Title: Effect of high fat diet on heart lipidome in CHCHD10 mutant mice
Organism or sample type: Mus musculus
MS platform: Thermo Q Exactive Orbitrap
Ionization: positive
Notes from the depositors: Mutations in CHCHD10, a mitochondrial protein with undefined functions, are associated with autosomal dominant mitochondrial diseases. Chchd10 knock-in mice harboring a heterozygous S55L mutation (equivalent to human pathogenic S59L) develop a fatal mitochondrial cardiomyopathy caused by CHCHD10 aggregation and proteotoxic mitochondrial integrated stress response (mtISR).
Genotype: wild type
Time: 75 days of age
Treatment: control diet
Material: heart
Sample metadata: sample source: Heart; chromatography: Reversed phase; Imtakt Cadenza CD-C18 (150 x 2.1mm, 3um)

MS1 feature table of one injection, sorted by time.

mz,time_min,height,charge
552.6075,20.82,6.0e6,1
604.5774,20.82,4.6e6,-
588.5571,20.82,3.5e6,1
846.6203,20.82,2.4e6,1
668.5607,20.82,1.8e6,1
877.6396,20.82,9.9e5,1
1173.7675,20.82,7.2e5,-
796.6322,20.82,4.1e5,-
868.6773,20.84,4.5e6,1
609.5334,20.84,1.7e6,-
810.1508,20.84,1.2e6,-
706.5732,20.84,1.1e6,1
345.3265,20.84,7.0e5,-
647.6296,20.84,6.2e5,-
918.7588,20.84,5.7e5,1
754.5728,20.84,5.4e5,1
806.6420,20.84,5.3e5,2
648.5543,20.84,4.6e5,-
634.6191,20.84,4.4e5,-
587.5498,20.84,3.6e5,-
891.6638,20.84,3.4e5,-
673.5137,20.84,3.2e5,-
732.5854,20.86,2.0e6,1
1198.0879,20.86,1.5e6,1
896.6360,20.86,1.1e6,1
598.5411,20.86,7.7e5,1
886.5861,20.86,3.3e5,-
1147.7550,20.86,3.1e5,-
783.6093,20.88,2.4e6,1
732.6251,20.88,7.6e5,1
823.1608,20.88,7.0e5,-
1182.7925,20.88,6.8e5,1
624.5555,20.90,1.8e6,1
762.6374,20.90,7.3e5,-
778.5719,20.92,2.3e6,1
894.6274,20.92,1.5e6,1
1165.7645,20.92,7.9e5,-
996.7338,20.92,6.6e5,1
589.5181,20.92,4.0e5,-
629.5113,20.94,9.1e5,-
904.6768,20.94,7.7e5,1
1174.7749,20.94,5.9e5,-
590.5472,20.94,3.7e5,-
532.4394,20.94,3.3e5,-
568.5664,20.96,1.9e6,1
603.5331,20.96,6.7e5,1
997.3088,20.96,4.1e5,1
996.3096,20.96,3.9e5,-
832.6204,20.98,7.1e5,-
651.5346,20.98,4.0e5,1
800.5534,20.98,3.8e5,-
827.5741,20.98,3.2e5,-
712.5863,21.00,5.6e6,1
644.5610,21.00,3.4e6,1
717.5420,21.00,2.0e6,1
733.5168,21.00,7.0e5,1
742.6184,21.00,4.3e5,1
771.6372,21.00,3.6e5,-
635.5418,21.00,3.2e5,-
707.5005,21.02,6.5e6,1
627.5352,21.02,5.1e6,1
649.5164,21.02,2.7e6,1
669.5447,21.02,2.6e6,1
341.3047,21.02,2.3e6,1
653.5503,21.02,1.8e6,1
670.5766,21.02,1.4e6,-
675.5323,21.02,7.8e5,1
665.4900,21.02,5.9e5,1
728.6186,21.02,5.8e5,-
902.6990,21.04,2.7e6,1
716.6199,21.04,7.6e5,1
909.7076,21.04,6.1e5,1
730.6343,21.04,4.5e5,-
931.6892,21.04,3.1e5,1
806.6045,21.06,6.1e6,1
602.5476,21.06,4.7e6,1
564.6442,21.06,4.0e6,1
671.5589,21.06,2.9e6,1
650.5715,21.06,2.3e6,1
828.6487,21.06,2.2e6,1
800.6163,21.06,2.0e6,1
796.5822,21.06,2.0e6,1
828.5882,21.06,1.4e6,1
850.6310,21.06,1.2e6,-
389.3046,21.06,7.2e5,-
646.5456,21.06,6.8e5,-
728.5949,21.06,6.0e5,1
756.6327,21.06,5.9e5,1
818.5633,21.06,5.8e5,1
879.7019,21.06,5.3e5,-
681.6853,21.06,4.3e5,-
311.2367,21.06,4.3e5,-
785.2317,21.06,4.0e5,-
793.6135,21.06,3.7e5,-
616.4991,21.06,3.6e5,-
709.5167,21.08,4.5e6,1
683.5008,21.08,2.4e6,-
758.6013,21.08,1.4e6,1
655.5269,21.08,1.0e6,1
632.5979,21.08,8.0e5,-
618.5212,21.08,7.0e5,-
1042.8121,21.08,6.7e5,1
665.5842,21.08,5.1e5,-
1145.1249,21.08,4.5e5,-
894.6928,21.08,4.3e5,1
822.5983,21.08,3.4e5,1
782.6488,21.08,3.4e5,1
654.5793,21.08,3.2e5,-
748.5846,21.10,3.5e6,1
623.6193,21.10,2.5e6,-
612.5921,21.10,1.8e6,1
960.7336,21.10,1.3e6,1
770.5662,21.10,8.5e5,1
634.5740,21.10,5.8e5,1
850.5687,21.10,3.4e5,-
836.5431,21.10,3.2e5,-
682.6864,21.10,3.1e5,-
1130.1254,21.12,6.7e6,1
638.6553,21.12,6.1e6,1
816.7014,21.12,4.9e6,1
610.6257,21.12,3.4e6,1
624.6417,21.12,3.4e6,1
1152.1072,21.12,2.5e6,1
310.3100,21.12,9.6e5,1
720.6717,21.12,4.9e5,1
745.6215,21.12,3.8e5,-
309.3258,21.12,3.7e5,-
618.5455,21.12,3.2e5,-
609.6041,21.14,2.9e6,1
603.5226,21.14,2.7e6,1
824.6156,21.14,1.4e6,-
982.7157,21.14,1.3e6,1
1056.8280,21.14,1.2e6,1
876.6833,21.14,1.0e6,1
282.2789,21.14,9.3e5,-
1158.7846,21.14,3.9e5,1
853.6865,21.14,3.9e5,-
1061.7828,21.14,3.7e5,1
738.6010,21.14,3.7e5,1
482.4050,21.14,3.1e5,-
838.6816,21.16,7.7e5,-
792.6677,21.16,7.2e5,1
1171.1407,21.16,6.1e5,1
1193.1228,21.16,5.4e5,1
707.7019,21.16,3.5e5,-
874.7335,21.16,3.1e5,-
628.5632,21.18,5.9e6,1
832.6628,21.18,3.8e6,1
810.6834,21.18,2.1e6,1
804.6459,21.18,1.0e6,1
387.2890,21.18,5.1e5,-
650.6177,21.18,4.3e5,1
1136.8010,21.18,3.9e5,1
827.6991,21.20,5.5e6,1
848.6380,21.20,4.7e5,1
685.4347,21.20,3.1e5,-
830.6617,21.22,2.3e6,1
849.6809,21.22,9.0e5,1
698.5925,21.24,7.1e5,1
880.6756,21.24,5.9e5,1
855.6928,21.24,3.9e5,-
569.5678,21.24,3.4e5,-
806.6467,21.26,4.9e6,1
784.6656,21.26,3.9e6,1
833.7094,21.26,2.0e6,1
858.6361,21.26,2.0e6,1
766.6546,21.26,1.2e6,1
811.6611,21.26,1.1e6,1
774.6368,21.26,6.4e5,1
822.6219,21.26,6.0e5,-
880.6187,21.26,5.5e5,-
800.6523,21.26,4.5e5,-
735.5325,21.26,4.0e5,1
1010.7509,21.26,3.6e5,-
839.6389,21.28,3.1e6,1
908.6429,21.28,1.8e6,1
891.6542,21.28,8.5e5,1
881.6227,21.28,6.5e5,1
824.1664,21.28,6.1e5,-
866.6580,21.28,4.5e5,-
878.6985,21.29,2.6e6,1
607.4694,21.29,1.8e6,1
719.5581,21.29,1.2e6,1
1026.8111,21.29,4.2e5,1
704.6173,21.29,4.1e5,-
697.5758,21.29,4.0e5,-
743.7048,21.29,3.5e5,-
862.6334,21.29,3.1e5,-
683.5003,21.31,4.4e6,1
714.6025,21.31,4.3e6,1
1167.7830,21.31,4.8e5,-
1161.0047,21.31,3.4e5,-
670.5352,21.31,3.3e5,-
341.3046,21.33,4.7e6,1
1186.0171,21.33,2.6e6,1
646.5463,21.33,2.5e6,-
912.7060,21.33,1.9e6,1
361.2731,21.33,1.0e6,-
579.5821,21.33,6.6e5,-
829.6877,21.33,6.6e5,-
854.6022,21.33,5.0e5,-
844.6432,21.33,4.7e5,1
676.5859,21.33,4.2e5,1
679.4802,21.33,3.4e5,-
808.6199,21.35,4.2e6,1
832.6198,21.35,1.8e6,1
391.2837,21.35,9.4e5,-
830.6042,21.35,9.2e5,1
654.6019,21.35,7.9e5,1
569.5137,21.35,7.5e5,1
672.5915,21.35,4.9e5,-
287.2364,21.35,4.2e5,-
655.5649,21.35,3.7e5,-
678.5664,21.35,3.7e5,-
646.5758,21.37,9.8e5,1
1184.8079,21.37,3.6e5,-
856.6773,21.39,1.9e6,1
918.6947,21.39,1.6e6,1
667.6030,21.39,1.0e6,-
639.6193,21.39,8.2e5,-
702.4876,21.39,7.9e5,-
265.2522,21.39,7.1e5,-
798.6328,21.39,6.9e5,1
550.6282,21.39,5.9e5,-
651.5309,21.39,5.7e5,-
895.6813,21.39,3.8e5,-
958.8054,21.39,3.3e5,-
680.6181,21.41,1.8e6,1
725.3965,21.41,1.7e6,1
728.5041,21.41,1.7e6,-
1042.8137,21.41,4.4e5,-
708.6490,21.41,3.9e5,-
917.6626,21.41,3.6e5,-
638.5277,21.43,1.6e6,1
852.6823,21.43,9.0e5,1
701.4851,21.43,6.3e5,-
1056.8274,21.43,6.1e5,1
694.6347,21.43,5.8e5,1
663.9484,21.43,3.1e5,-
711.5138,21.45,9.8e5,1
705.4966,21.45,4.6e5,-
712.6084,21.45,4.2e5,-
1140.9226,21.45,3.5e5,1
1070.8433,21.47,1.8e6,1
854.6984,21.47,1.4e6,1
729.5082,21.47,6.3e5,1
746.6072,21.49,1.2e6,1
365.3047,21.49,8.5e5,-
1154.9374,21.49,7.6e5,1
1168.9532,21.49,7.5e5,1
746.6409,21.49,5.8e5,1
1089.8139,21.49,3.9e5,1
629.5497,21.51,3.3e6,1
1084.8589,21.51,2.7e6,1
685.5167,21.51,2.2e6,1
647.5598,21.51,1.8e6,1
974.7495,21.51,1.6e6,1
834.6364,21.51,1.0e6,1
996.7311,21.51,1.0e6,1
810.6365,21.51,9.4e5,1
367.3201,21.51,9.2e5,1
740.6168,21.51,5.1e5,1
598.5591,21.51,4.3e5,1
632.5376,21.53,3.3e6,1
558.5608,21.53,1.6e6,1
684.5709,21.53,9.6e5,1
667.6673,21.53,7.0e5,1
552.5713,21.53,7.0e5,1
264.2682,21.53,4.8e5,-
706.6328,21.53,3.4e5,1
1194.8006,21.53,3.2e5,-
337.2732,21.55,3.3e6,1
695.7014,21.55,3.1e6,1
681.6857,21.55,2.8e6,1
638.6160,21.55,2.0e6,-
1188.1558,21.55,1.9e6,1
578.6591,21.55,1.7e6,1
652.6344,21.55,1.2e6,1
733.7167,21.55,7.3e5,1
561.5246,21.55,3.5e5,-
747.7327,21.57,9.8e5,1
838.6318,21.57,6.5e5,-
726.6245,21.57,5.4e5,1
701.5417,21.57,5.0e5,1
626.6073,21.57,4.3e5,-
579.5350,21.57,3.6e5,-
566.5502,21.57,3.2e5,-
758.6047,21.59,3.2e6,1
690.6476,21.59,5.1e5,1
1028.7701,21.59,4.7e5,1
752.6390,21.59,3.4e5,-
1002.7508,21.59,3.2e5,1
818.6623,21.61,3.9e6,1
732.5891,21.61,2.5e6,1
714.6029,21.61,1.7e6,1
754.5705,21.61,5.7e5,1
844.6778,21.63,6.5e6,1
658.5528,21.63,2.7e6,1
841.7148,21.63,2.7e6,1
721.7172,21.63,1.9e6,1
707.7016,21.63,1.7e6,1
678.6502,21.63,8.6e5,1
584.5763,21.63,5.5e5,1
743.7043,21.63,5.3e5,-
694.6895,21.63,3.8e5,-
680.7013,21.63,3.4e5,-
803.6989,21.65,3.0e6,1
894.6933,21.65,3.0e6,1
693.5421,21.65,2.4e6,1
874.6523,21.65,2.1e6,1
664.6314,21.65,1.5e6,1
830.7070,21.65,7.0e5,1
896.6373,21.65,6.2e5,1
866.6604,21.65,5.7e5,1
780.6689,21.65,5.0e5,1
693.6859,21.65,4.8e5,-
774.6337,21.65,4.2e5,1
863.6964,21.65,4.1e5,1
798.6811,21.67,1.8e6,1
709.5160,21.67,7.9e5,1
575.5031,21.67,6.6e5,-
1052.7895,21.67,6.1e5,1
825.6793,21.67,3.9e5,1
838.1822,21.69,1.2e6,1
1026.7731,21.69,1.1e6,1
905.6688,21.69,7.3e5,1
1024.7648,21.69,5.3e5,1
1031.7270,21.69,4.3e5,1
853.6540,21.71,3.6e6,1
793.6132,21.71,8.4e5,1
768.6280,21.71,6.3e5,1
895.6382,21.71,3.7e5,-
922.6587,21.73,2.1e6,1
760.6198,21.73,1.0e6,1
784.6205,21.73,6.4e5,1
598.5588,21.73,5.4e5,1
734.6003,21.73,3.2e5,-
870.6937,21.75,6.3e6,1
837.6155,21.75,4.9e5,-
670.5764,21.77,3.2e6,1
385.2733,21.77,1.6e6,1
740.6416,21.77,7.1e5,1
1070.8426,21.77,6.0e5,1
1054.7849,21.77,5.8e5,1
695.5578,21.79,3.9e6,1
631.5273,21.79,1.4e6,-
675.5322,21.79,1.2e6,1
1098.8756,21.79,1.1e6,1
711.5324,21.79,1.0e6,1
591.5343,21.79,5.2e5,1
892.6752,21.79,4.6e5,1
691.5042,21.79,4.3e5,1
617.5488,21.79,4.3e5,1
676.5860,21.79,3.8e5,1
353.3047,21.79,3.8e5,-
600.5553,21.79,3.3e5,-
647.5015,21.79,3.2e5,-
1103.8315,21.79,3.1e5,1
652.5872,21.81,4.2e6,1
626.5715,21.81,2.2e6,1
657.5427,21.81,2.1e6,-
1112.8910,21.81,1.7e6,1
766.6557,21.81,1.0e6,1
1076.7919,21.81,6.7e5,1
646.5769,21.81,5.3e5,1
673.5168,21.81,5.0e5,1
553.3893,21.81,4.7e5,-
389.3047,21.81,4.4e5,-
651.5326,21.81,4.3e5,1
605.5134,21.81,3.3e5,-
1168.9545,21.81,3.2e5,1
1081.7442,21.81,3.2e5,1
666.6390,21.83,2.2e6,1
792.6708,21.83,1.0e6,1
688.6210,21.83,8.9e5,1
828.6471,21.83,8.4e5,-
1182.9699,21.83,4.9e5,1
1117.8473,21.83,4.1e5,1
1196.9850,21.83,3.6e5,1
850.6737,21.83,3.4e5,-
580.6390,21.85,2.2e6,1
740.6144,21.85,6.2e5,1
745.5706,21.85,3.3e5,1
596.5979,21.87,1.5e6,1
784.6650,21.87,4.2e5,1
737.5474,21.87,3.5e5,1
618.5786,21.87,3.4e5,-
716.6182,21.89,2.2e6,1
852.6470,21.89,1.5e6,-
802.6318,21.89,1.3e6,1
714.6033,21.89,1.0e6,1
721.5734,21.89,1.0e6,1
831.7222,21.89,4.4e5,-
824.6138,21.89,4.4e5,1
695.7007,21.91,9.3e5,1
678.6034,21.91,6.0e5,1
764.5217,21.91,3.4e5,-
655.5663,21.93,1.8e6,1
672.5923,21.93,1.4e6,1
709.7173,21.93,1.3e6,1
